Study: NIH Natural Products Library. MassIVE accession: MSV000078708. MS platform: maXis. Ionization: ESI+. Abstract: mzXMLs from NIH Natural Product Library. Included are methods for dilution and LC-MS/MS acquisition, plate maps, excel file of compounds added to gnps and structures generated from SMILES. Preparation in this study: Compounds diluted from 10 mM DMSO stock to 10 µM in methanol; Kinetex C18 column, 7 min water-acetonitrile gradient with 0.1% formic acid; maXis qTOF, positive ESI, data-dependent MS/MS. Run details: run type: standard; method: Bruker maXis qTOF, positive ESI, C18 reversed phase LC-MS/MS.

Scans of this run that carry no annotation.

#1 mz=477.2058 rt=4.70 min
475.272;8 474.379;14 413.213;20 404.812;12 390.194;12 385.839;12 374.812;11 333.004;12 328.999;11 324.230;14
304.846;18 251.173;12 250.177;100 249.158;25 232.907;11 208.063;15 184.122;11 172.141;10 152.057;20 120.042;17

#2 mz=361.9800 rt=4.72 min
295.082;13 294.075;51 292.135;9 279.052;13 276.081;9 270.087;16 269.079;100 268.916;10 267.143;10 261.848;9
251.061;25 243.902;11 242.100;8 238.873;10 226.064;9 225.055;9 213.086;14 210.052;10 209.067;9 199.065;13
195.074;9 180.843;11 178.080;11 165.070;9 149.057;18 141.019;8 133.027;11 122.074;9 122.034;9 121.063;10
121.029;40 107.047;10 97.016;11 96.898;10 96.023;9 95.013;97

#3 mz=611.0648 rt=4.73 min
609.228;5 608.379;5 567.903;6 489.179;5 466.763;7 443.229;6 436.072;6 435.382;5 425.123;7 409.225;5
402.094;7 392.068;4 386.089;7 385.089;17 384.136;5 384.080;53 381.065;6 371.007;6 360.770;9 358.947;8
357.143;5 335.912;5 303.025;9 281.007;6 253.763;6 252.838;5 251.810;5 251.182;23 250.178;100 248.157;8
213.013;6 174.815;9 168.056;7 163.144;4 163.106;5 153.171;6

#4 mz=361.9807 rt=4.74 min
295.078;6 294.076;17 279.051;6 270.082;10 269.081;49 251.058;6 237.049;4 223.057;5 213.090;6 209.061;4
198.071;4 195.081;5 181.060;6 165.070;4 149.059;4 133.030;8 121.065;5 121.029;29 119.049;4 107.049;3
97.017;4 96.015;13 95.013;100

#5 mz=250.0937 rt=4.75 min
250.095;30 245.010;20 240.011;48 238.038;39 237.066;32 236.056;49 222.152;18 215.972;52 204.103;18 194.964;35
192.076;28 189.010;29 165.069;36 154.066;37 153.072;45 150.000;39 149.068;34 143.088;36 131.085;41 128.064;41
121.027;35 117.066;55 115.054;100 95.995;41 95.013;33

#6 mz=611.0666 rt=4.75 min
608.406;4 558.118;4 550.215;4 419.855;4 403.113;3 385.080;20 384.082;36 364.109;3 326.870;5 263.039;3
254.944;4 252.188;3 251.217;4 251.179;15 251.126;3 250.177;100 250.068;4 225.738;3 223.884;4 211.911;4
205.123;4 170.111;4 120.986;3 117.897;5

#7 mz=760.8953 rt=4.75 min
693.793;14 654.198;20 635.980;21 589.902;16 582.245;33 580.014;12 568.772;23 537.382;30 511.995;16 509.373;24
481.087;46 426.183;25 424.065;20 417.114;5 409.020;29 407.054;22 406.058;24 403.269;23 402.052;32 401.063;39
400.057;100 399.803;9 399.205;25 397.320;35 397.260;25 385.070;20 384.084;40 380.001;24 366.894;20 348.069;20
267.055;18 254.893;14 219.924;3 177.110;29

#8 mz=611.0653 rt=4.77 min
608.401;3 549.206;4 425.107;4 418.058;4 408.948;4 403.097;4 402.083;3 386.089;6 385.086;19 384.083;48
363.342;5 361.664;3 355.014;3 329.979;3 317.060;4 303.070;3 270.050;4 267.850;4 254.172;4 253.161;3
252.123;3 251.183;20 251.129;4 250.177;100 249.819;4 249.144;4 247.171;7 245.110;4 242.788;4 233.029;4
221.094;6 193.046;4 184.096;5 170.979;5 156.978;4 109.884;3

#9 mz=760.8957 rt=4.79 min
755.068;12 724.817;14 706.005;13 630.092;12 624.807;19 616.724;13 613.112;12 543.128;16 537.392;14 509.225;17
479.827;13 463.039;11 438.074;11 425.005;20 422.854;13 421.002;16 406.052;27 403.353;19 402.917;32 402.043;11
401.114;14 401.061;42 400.059;100 391.959;17 390.860;21 385.078;14 384.080;58 357.847;18 338.050;11 315.998;19
291.874;17 276.925;16 263.019;14 250.184;25 128.948;21 95.009;14

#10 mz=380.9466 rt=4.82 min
360.078;13 340.022;11 324.067;19 317.065;24 313.206;26 312.016;18 310.075;14 310.033;12 306.036;15 301.058;13
300.076;18 300.063;11 299.062;100 290.190;14 288.038;15 282.053;26 281.049;38 274.276;20 269.078;24 266.032;14
264.041;33 263.038;60 249.030;11 248.013;13 239.033;15 238.028;14 225.956;14 220.793;14 220.018;14 198.252;15
177.992;12 170.036;15 150.003;13 121.025;18 106.982;14 95.012;42

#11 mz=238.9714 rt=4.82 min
234.048;27 233.029;59 223.986;20 220.023;51 211.002;21 207.017;19 194.060;24 194.010;38 191.972;20 169.020;20
165.968;20 162.913;20 159.004;33 152.001;19 149.996;22 132.995;20 131.989;22 125.016;25 118.846;33 110.074;24
96.015;25 95.011;100

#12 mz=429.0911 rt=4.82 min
416.010;25 408.048;18 403.753;24 400.377;39 393.225;9 386.106;19 385.080;27 376.986;27 373.162;24 356.069;35
330.183;57 329.182;100 324.037;24 317.062;27 309.028;12 300.067;12 294.074;28 275.028;7 269.089;33 263.042;35
247.065;29 135.932;4 117.021;10

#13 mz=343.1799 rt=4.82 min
282.133;7 281.051;8 265.225;5 265.098;7 258.100;4 252.728;5 242.246;8 241.227;9 240.231;100 183.174;7
177.985;12 134.935;8 109.110;12 105.032;8 95.085;20

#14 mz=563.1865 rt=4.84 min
561.367;68 538.319;41 530.129;33 530.121;37 528.793;31 525.330;35 513.771;28 506.332;41 482.572;28 429.276;32
419.080;30 411.043;33 404.036;37 400.070;31 384.071;33 381.073;46 360.068;32 324.072;33 319.087;28 317.081;31
317.028;29 306.065;33 299.050;29 298.937;28 296.136;50 296.081;33 282.050;40 281.048;100 269.078;28 264.050;29
263.034;49 248.885;36 243.989;33 194.984;39 181.035;37 95.014;48

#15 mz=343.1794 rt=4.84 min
299.071;5 241.233;17 240.291;8 240.232;100 212.038;10 184.007;7 183.174;11 178.881;6 165.156;8 144.090;5
135.954;4 127.078;7 123.116;8 109.105;7 107.094;11

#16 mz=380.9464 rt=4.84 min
362.118;43 344.085;49 342.058;31 324.076;37 317.064;40 314.058;47 306.047;36 302.156;31 302.052;12 300.061;54
299.698;12 299.054;100 295.999;33 294.081;31 284.048;34 281.042;98 280.854;30 270.076;32 264.059;44 263.033;43
251.135;28 248.104;33 248.026;47 227.007;41 212.824;21 212.073;29 205.108;35 187.032;26 184.183;5 173.104;54
167.103;33 157.969;20 151.089;50 149.102;54 95.015;34

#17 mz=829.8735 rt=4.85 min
826.532;27 786.981;35 779.045;24 766.916;32 737.084;30 710.941;25 679.068;24 670.965;20 640.586;42 588.776;27
530.034;27 523.857;37 474.145;41 458.237;31 443.040;21 418.029;37 407.054;37 406.072;31 406.047;35 402.039;26
397.212;34 386.074;36 385.077;54 384.722;29 384.675;20 384.083;100 383.135;23 351.113;39 300.895;34 256.733;47
250.174;35 234.950;27 226.956;39 162.846;49 108.010;51 107.965;42

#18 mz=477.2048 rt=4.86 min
475.333;26 433.175;28 429.311;21 429.270;23 411.209;21 406.143;30 402.102;30 385.089;35 365.192;31 363.107;37
352.890;26 333.662;15 333.102;22 302.942;15 299.068;32 286.098;30 284.313;11 280.900;23 266.919;12 259.040;18
255.895;22 253.186;37 252.098;38 251.180;28 250.176;100 247.180;23 246.136;17 246.055;57 216.132;26 210.820;31
193.993;32 180.107;30 153.047;30 144.884;16 120.988;24 102.939;20

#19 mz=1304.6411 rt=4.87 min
1091.483;12 1086.715;25 1061.615;31 1026.720;35 1015.780;21 994.905;33 954.967;18 917.444;28 894.024;32 866.766;40
854.638;39 831.862;26 808.419;5 724.087;25 724.034;31 682.068;36 609.228;11 602.976;29 601.789;26 564.734;24
537.220;14 537.095;20 474.348;5 457.177;45 421.209;29 388.459;36 387.459;23 385.081;55 384.136;48 384.077;100
214.864;5

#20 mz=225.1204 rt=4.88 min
191.939;48 174.984;46 170.966;42 165.071;30 159.054;22 157.949;41 154.019;31 144.116;46 143.119;100 143.078;26
140.923;36 138.961;33 124.900;42 107.092;35 100.118;54

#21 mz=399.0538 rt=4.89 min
356.166;23 350.118;27 343.130;24 333.106;28 316.879;34 305.998;16 300.136;28 299.136;100 298.889;21 277.956;38
262.080;9 256.928;35 226.923;29 222.834;17 212.088;29 211.080;18 210.087;99 188.079;39 186.097;25 173.075;28
163.055;41 160.104;34 152.922;25 133.135;23 130.969;28 112.036;37 103.006;4 101.058;39

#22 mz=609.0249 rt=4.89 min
550.217;27 549.206;100 517.866;24 489.190;26 471.177;22 427.161;56 420.083;21 413.270;24 398.034;20 384.096;31
369.170;20 368.131;20 367.149;61 355.164;23 349.873;19 339.153;20 327.118;25 321.116;19 299.130;20 292.966;19
278.132;20 253.155;23 234.103;27 230.125;21 223.066;19 215.142;21 211.106;27 199.183;26 199.113;26 177.110;20
171.112;20 151.077;20 149.058;20 107.086;21 106.036;29 105.037;29

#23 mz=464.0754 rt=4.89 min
388.083;18 380.095;38 349.073;29 347.042;29 345.175;41 334.117;32 317.975;21 317.368;25 317.170;26 313.205;38
306.848;26 299.109;22 272.147;25 271.159;52 257.154;33 238.878;21 219.030;30 213.124;24 207.100;35 199.127;41
199.107;31 189.931;26 189.090;24 187.144;21 181.100;24 180.115;33 173.091;33 167.085;35 160.083;100 158.072;29
154.079;32 151.111;39 149.109;21 147.046;24 110.095;27 105.071;36

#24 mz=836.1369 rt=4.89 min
670.043;15 650.762;22 611.210;17 610.235;50 609.228;100 604.987;18 596.601;19 571.852;20 549.212;22 514.204;15
490.197;30 489.202;22 462.165;19 443.162;20 442.768;21 427.182;21 419.158;16 386.172;16 384.098;23 368.148;16
367.150;24 334.019;15 316.118;15 297.926;17 287.166;16 266.142;20 250.178;82 247.193;28 243.216;22 203.092;19
202.234;20 180.867;15 175.804;18 172.003;15 164.923;22 105.038;24

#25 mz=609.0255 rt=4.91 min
607.207;70 566.146;35 552.201;25 551.207;26 550.206;35 549.208;100 547.196;27 521.215;42 502.212;32 491.171;25
490.201;44 489.186;49 427.207;32 427.171;44 410.205;24 368.151;51 367.795;39 367.155;39 351.136;28 345.716;35
341.252;27 313.153;30 281.181;24 229.114;28 211.158;27 207.094;28 200.106;27 182.100;26 165.084;23 152.079;38
146.070;28 143.079;35 135.083;27 119.086;25 108.877;26 105.031;31

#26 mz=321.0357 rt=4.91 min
204.101;79 202.982;41 186.090;43 160.113;54 145.088;46 144.106;49 137.128;49 136.112;19 131.086;54 128.056;44
117.071;100

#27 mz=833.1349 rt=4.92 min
628.120;16 611.255;18 611.221;14 610.224;22 609.237;100 608.615;19 594.833;14 580.705;15 575.508;14 550.210;14
549.203;42 524.231;15 489.195;22 488.810;15 454.784;21 443.164;16 430.921;14 427.174;23 399.203;18 386.160;17
369.319;16 368.157;19 367.135;17 308.773;19 300.139;28 298.899;21 294.211;21 251.186;18 250.172;28 249.155;20
241.008;20 239.928;18 224.025;24 210.950;18 179.910;32 106.036;22

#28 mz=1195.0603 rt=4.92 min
1045.550;13 1023.573;12 1022.854;12 951.061;16 939.728;12 925.753;18 875.797;13 872.113;11 813.107;15 745.137;14
660.822;13 610.232;34 609.227;100 608.949;19 607.192;12 570.121;11 560.713;16 554.762;16 551.242;11 550.178;10
549.218;36 548.941;16 507.394;11 500.020;24 490.232;15 489.167;12 481.197;11 467.921;21 443.032;11 429.217;10
409.846;12 367.154;10 350.927;16 275.160;10 151.074;17 135.006;17

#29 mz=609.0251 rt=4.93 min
549.207;100 547.096;31 529.672;23 523.226;26 522.208;38 521.210;33 489.174;44 461.194;23 384.082;26 368.169;25
367.150;68 367.085;30 362.031;26 337.135;26 336.968;23 324.807;24 323.779;23 312.966;25 254.087;29 211.152;28
203.078;26 197.090;26 179.075;24 173.135;32 169.103;27 161.092;23 145.023;25 138.102;26 135.004;23 133.103;27
133.061;25 123.116;24 121.097;24 111.075;27 109.097;24 105.033;42

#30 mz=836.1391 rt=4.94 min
666.924;23 612.224;33 611.230;26 610.238;25 609.227;88 601.443;25 551.289;35 550.225;44 549.216;43 548.810;22
546.993;31 537.391;24 525.207;27 490.219;30 483.539;25 475.906;35 459.350;23 439.019;28 428.178;37 427.182;49
412.906;25 409.153;35 398.860;23 367.142;42 366.105;36 329.234;33 319.147;36 280.940;19 253.183;42 251.180;74
250.178;100 250.051;33 223.123;24 207.103;31 203.073;37 177.086;29

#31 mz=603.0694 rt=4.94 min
539.025;20 532.213;22 506.224;20 505.226;25 504.198;25 503.219;100 502.586;22 446.827;22 436.317;18 413.039;25
409.830;24 390.773;29 387.851;22 373.673;21 372.162;25 370.220;39 370.212;24 370.167;54 369.181;18 368.761;24
361.944;23 327.147;19 326.916;28 308.279;29 299.164;51 294.846;27 292.966;31 275.136;21 237.152;19 235.115;24
189.128;29 159.119;32 149.092;30 149.060;19 141.069;29 108.027;29

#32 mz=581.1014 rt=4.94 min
579.377;31 577.419;40 561.358;20 555.807;13 543.155;35 472.201;24 461.254;24 443.153;35 437.828;33 425.316;32
425.193;18 381.046;23 368.822;19 349.817;26 302.187;20 300.081;25 295.141;36 294.148;55 279.115;15 259.146;31
255.717;8 255.135;33 240.924;29 223.117;40 223.093;28 193.959;31 188.104;31 174.082;37 170.093;31 168.906;24
161.043;35 160.108;100 158.964;23 147.082;30 143.084;32 135.044;61

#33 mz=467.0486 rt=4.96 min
378.928;44 352.144;67 345.150;39 322.059;44 318.174;44 317.179;53 285.119;41 273.110;37 255.173;49 253.123;41
243.104;42 240.931;49 221.133;42 221.091;44 214.145;39 213.121;41 210.107;45 208.101;42 207.097;100 206.119;37
205.103;59 202.129;51 193.101;49 181.116;48 174.897;52 173.091;40 171.114;56 165.092;48 159.112;51 159.085;46
153.065;43 123.116;38 121.097;37 119.049;51 109.067;45 105.032;48

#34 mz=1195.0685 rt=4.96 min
1113.856;5 983.919;5 886.851;4 826.281;4 642.265;4 633.012;4 612.239;4 611.218;6 611.166;8 610.231;18
609.229;100 605.188;4 555.855;6 550.214;13 549.208;43 546.598;4 528.226;8 521.228;5 499.312;4 490.196;5
489.188;7 488.550;7 463.270;5 459.173;5 429.180;4 428.199;4 427.176;4 408.848;7 392.798;6 368.142;4
367.157;5 330.145;5 306.995;5 300.205;4 255.132;5 193.087;6

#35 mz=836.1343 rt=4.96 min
808.081;18 650.761;18 610.320;23 610.226;38 609.230;39 596.947;19 591.760;22 587.729;24 550.214;18 549.192;33
534.001;18 523.785;23 514.760;20 489.189;26 427.172;24 406.826;29 400.189;31 368.868;19 368.157;18 367.150;20
342.353;26 342.191;22 325.145;29 267.179;25 255.133;31 253.050;24 252.185;29 251.182;29 251.120;26 250.176;100
249.856;39 235.136;24 225.089;34 147.116;24 123.026;22 100.058;31

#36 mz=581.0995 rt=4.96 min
578.415;22 544.144;20 525.143;27 522.733;22 482.245;22 459.777;17 446.815;22 429.163;19 381.069;23 362.020;19
348.701;17 332.079;22 327.064;30 319.048;18 311.067;19 295.150;22 294.679;16 294.149;46 292.918;14 292.894;18
282.233;22 267.895;17 267.840;14 259.143;20 259.133;22 221.076;19 197.127;17 188.098;21 161.096;24 160.115;34
155.098;20 145.083;16 143.083;100 131.078;24 114.058;21 106.063;15

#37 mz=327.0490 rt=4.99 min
310.146;20 247.056;100 214.906;27 195.997;23 190.058;30 189.057;76 175.910;26 174.059;23 161.064;27 153.869;12
138.938;17 131.045;27

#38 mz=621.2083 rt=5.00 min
619.308;50 602.812;50 599.557;65 597.901;52 567.321;69 554.200;73 545.413;65 521.202;56 495.274;45 487.307;63
484.937;85 484.057;50 472.994;56 465.046;50 460.875;66 456.115;73 416.875;47 409.287;56 403.805;52 393.849;65
383.038;71 382.859;100 378.169;68 371.875;60 357.321;53 348.115;45 328.874;45 305.901;76 276.161;81 264.189;66
213.037;53 175.034;76 160.115;47 160.070;84 130.105;58 107.965;74

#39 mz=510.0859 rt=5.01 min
475.213;22 434.076;21 325.077;17 261.153;20 261.018;14 259.141;26 242.060;20 227.914;22 223.107;24 206.082;31
204.098;22 199.102;20 194.090;23 189.123;28 188.113;63 177.107;26 176.808;26 176.068;32 170.096;25 164.944;17
162.121;20 161.113;74 160.111;100 156.945;19 154.071;20 153.082;20 152.072;53 135.044;41 132.122;21 131.092;36
128.066;31 121.062;26 119.883;26 117.073;21 107.053;32 106.065;22

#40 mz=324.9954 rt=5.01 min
277.088;25 248.073;22 247.190;9 247.060;94 195.916;18 194.029;15 192.033;28 190.059;39 189.087;20 189.054;100
162.060;20 161.067;39 145.062;30 135.154;13 105.069;26 104.045;9 98.054;31
